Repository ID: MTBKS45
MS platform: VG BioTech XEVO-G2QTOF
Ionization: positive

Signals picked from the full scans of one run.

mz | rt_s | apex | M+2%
146.165 | 42 | 2.8e3 | -
143.996 | 43 | 9.0e2 | -
152.034 | 43 | 9.4e2 | -
199.941 | 43 | 9.2e2 | -
114.987 | 44 | 1.5e3 | -
130.017 | 44 | 1.3e3 | -
156.014 | 44 | 8.9e2 | -
125.986 | 44 | 3.2e3 | -
201.974 | 44 | 2.1e3 | -
268.947 | 44 | 9.3e2 | -
384.925 | 44 | 7.9e2 | -
110.008 | 44 | 1.7e4 | -
200.973 | 44 | 5.7e3 | -
112.006 | 44 | 3.2e3 | -
182.963 | 44 | 3.2e3 | -
224.990 | 44 | 2.3e3 | -
202.972 | 44 | 2.0e3 | -
383.927 | 44 | 7.9e2 | -
442.878 | 44 | 7.2e2 | -
223.989 | 44 | 6.5e3 | -
128.019 | 44 | 6.4e3 | -
225.987 | 44 | 2.4e3 | -
216.951 | 44 | 1.9e3 | -
184.961 | 44 | 9.6e2 | -
151.035 | 44 | 4.3e3 | -
198.940 | 44 | 4.1e3 | -
312.920 | 44 | 1.3e3 | -
398.905 | 44 | 8.3e2 | -
111.010 | 44 | 3.3e3 | -
129.020 | 44 | 1.5e3 | -
242.001 | 44 | 1.1e3 | -
200.938 | 44 | 7.6e2 | -
382.926 | 44 | 9.0e2 | -
239.967 | 44 | 1.5e3 | -
183.964 | 44 | 9.5e2 | -
214.917 | 45 | 1.4e3 | -
132.998 | 45 | 1.3e3 | -
426.899 | 45 | 1.1e3 | -
328.896 | 45 | 6.9e2 | -
153.033 | 45 | 8.7e2 | -
131.129 | 45 | 5.6e3 | -
114.102 | 45 | 4.0e3 | -
133.097 | 46 | 7.5e2 | -
130.086 | 46 | 6.8e2 | -
116.070 | 46 | 1.5e3 | -
236.905 | 47 | 1.2e3 | 37
320.867 | 47 | 5.0e3 | 32
406.949 | 47 | 9.8e2 | 26
404.827 | 47 | 1.0e3 | -
336.845 | 47 | 1.9e3 | -
488.789 | 47 | 1.4e3 | 56
209.010 | 48 | 2.1e3 | -
628.812 | 48 | 6.8e2 | -
376.932 | 48 | 1.0e3 | -
462.768 | 48 | 7.1e2 | -
710.654 | 49 | 1.1e3 | -
291.849 | 49 | 8.3e2 | -
964.537 | 49 | 7.8e2 | -
460.768 | 49 | 3.4e3 | -
294.845 | 49 | 8.2e2 | -
628.822 | 49 | 7.2e2 | -
1048.504 | 49 | 6.7e2 | -
290.848 | 49 | 2.0e4 | 33
458.770 | 49 | 6.5e3 | -
796.613 | 49 | 7.9e2 | -
542.732 | 49 | 8.2e3 | 57
626.692 | 49 | 1.5e3 | -
122.925 | 49 | 1.1e4 | -
374.810 | 49 | 1.5e3 | -
878.573 | 49 | 7.9e2 | -
962.542 | 49 | 7.8e2 | -
880.572 | 49 | 7.4e2 | -
206.887 | 49 | 1.9e4 | 26
712.654 | 49 | 7.0e2 | -
124.923 | 49 | 2.1e3 | -
628.691 | 49 | 9.6e2 | -
546.727 | 49 | 9.1e2 | -
794.617 | 49 | 8.5e2 | -
670.832 | 49 | 8.7e2 | -
586.878 | 50 | 1.4e3 | -
502.916 | 50 | 1.1e3 | -
632.659 | 50 | 7.5e2 | -
418.954 | 50 | 4.0e3 | -
334.993 | 50 | 3.4e3 | -
420.951 | 50 | 1.2e3 | -
464.731 | 50 | 8.8e2 | -
189.160 | 50 | 1.3e3 | -
252.034 | 50 | 1.9e3 | -
380.772 | 50 | 1.3e3 | -
265.923 | 50 | 9.6e2 | -
336.992 | 50 | 8.9e2 | -
548.695 | 50 | 8.2e2 | -
418.730 | 50 | 6.8e2 | -
292.935 | 50 | 1.3e3 | -
349.886 | 50 | 7.6e2 | -
253.030 | 50 | 3.0e3 | -
251.032 | 50 | 1.8e4 | -
215.075 | 51 | 6.8e2 | -
208.973 | 51 | 5.0e3 | -
181.962 | 51 | 3.7e3 | -
214.850 | 51 | 1.8e3 | -
306.950 | 51 | 8.4e2 | -
390.912 | 51 | 8.0e2 | -
212.852 | 51 | 6.6e3 | -
222.989 | 51 | 8.9e3 | -
196.049 | 51 | 2.3e3 | -
213.076 | 51 | 1.2e4 | -
224.987 | 51 | 1.4e3 | -
158.092 | 51 | 1.5e3 | -
175.120 | 52 | 5.2e4 | 1
296.067 | 52 | 2.9e3 | -
222.030 | 52 | 1.3e3 | -
243.184 | 52 | 9.6e2 | -
104.107 | 52 | 6.7e3 | -
349.008 | 52 | 9.0e2 | 24
446.760 | 52 | 7.6e2 | -
133.060 | 52 | 6.9e2 | -
116.069 | 52 | 7.4e2 | -
130.050 | 52 | 1.3e4 | 1
147.077 | 52 | 7.4e3 | -
185.033 | 52 | 5.1e3 | 11
310.830 | 52 | 1.6e3 | -
167.022 | 52 | 1.0e3 | -
184.074 | 52 | 2.0e3 | -
214.847 | 52 | 7.2e2 | -
174.896 | 52 | 2.8e3 | -
258.111 | 52 | 2.9e3 | -
275.848 | 52 | 7.3e2 | -
189.135 | 52 | 6.9e2 | -
139.915 | 53 | 1.0e3 | -
148.060 | 54 | 1.9e3 | -
159.077 | 54 | 8.7e2 | -
252.973 | 54 | 7.0e2 | -
219.027 | 55 | 1.8e3 | -
185.034 | 55 | 7.7e2 | -
271.977 | 56 | 1.6e3 | -
265.112 | 56 | 1.0e3 | -
467.032 | 56 | 7.6e2 | -
624.133 | 57 | 1.5e3 | 16
234.020 | 57 | 2.3e4 | 14
429.077 | 57 | 5.7e3 | 16
819.192 | 57 | 9.8e2 | 38
370.176 | 57 | 8.6e2 | -
342.133 | 57 | 2.7e3 | -
343.118 | 57 | 1.5e3 | -
586.179 | 57 | 1.0e3 | 22
328.118 | 57 | 7.9e2 | -
196.064 | 57 | 5.9e4 | 6
576.135 | 57 | 9.1e2 | -
391.120 | 57 | 2.2e4 | 13
311.128 | 57 | 1.3e4 | 9
177.041 | 58 | 7.8e2 | -
343.123 | 58 | 8.6e2 | -
553.154 | 58 | 2.2e3 | 19
261.039 | 58 | 7.1e2 | -
116.071 | 58 | 9.9e3 | -
175.106 | 58 | 1.1e3 | -
344.083 | 58 | 1.5e3 | -
182.030 | 58 | 1.4e3 | -
197.049 | 58 | 8.3e2 | -
671.067 | 58 | 7.0e2 | -
358.099 | 58 | 8.8e3 | 11
263.089 | 58 | 1.3e3 | -
398.053 | 58 | 1.1e3 | -
212.059 | 58 | 2.5e3 | -
302.135 | 58 | 1.2e3 | -
612.166 | 58 | 7.8e2 | -
117.075 | 58 | 7.8e2 | -
407.114 | 59 | 1.3e3 | -
141.018 | 59 | 1.0e3 | -
244.093 | 59 | 6.7e2 | -
476.010 | 59 | 2.6e3 | -
513.966 | 59 | 8.6e2 | -
382.039 | 59 | 8.4e2 | -
633.112 | 59 | 6.7e2 | -
381.079 | 59 | 3.9e3 | -
332.134 | 59 | 1.1e3 | -
553.117 | 59 | 7.9e2 | -
117.073 | 59 | 7.0e2 | -
177.039 | 59 | 1.1e3 | -
198.041 | 59 | 9.0e2 | -
196.046 | 59 | 5.3e3 | -
396.054 | 59 | 4.2e3 | -
118.086 | 61 | 1.1e3 | -
308.091 | 61 | 6.5e3 | -
346.047 | 62 | 7.4e2 | -
175.119 | 64 | 2.2e3 | -
179.049 | 66 | 9.7e2 | -
147.076 | 66 | 7.3e2 | -
263.087 | 68 | 9.4e2 | -
263.089 | 70 | 7.8e2 | -
263.087 | 73 | 7.6e2 | -
175.023 | 75 | 8.0e2 | -
212.059 | 79 | 2.0e3 | -
118.086 | 79 | 1.3e3 | -
344.083 | 83 | 1.1e3 | -
182.029 | 83 | 1.7e3 | -
182.031 | 83 | 1.5e3 | -
302.134 | 84 | 1.3e3 | -
169.035 | 87 | 1.7e3 | -
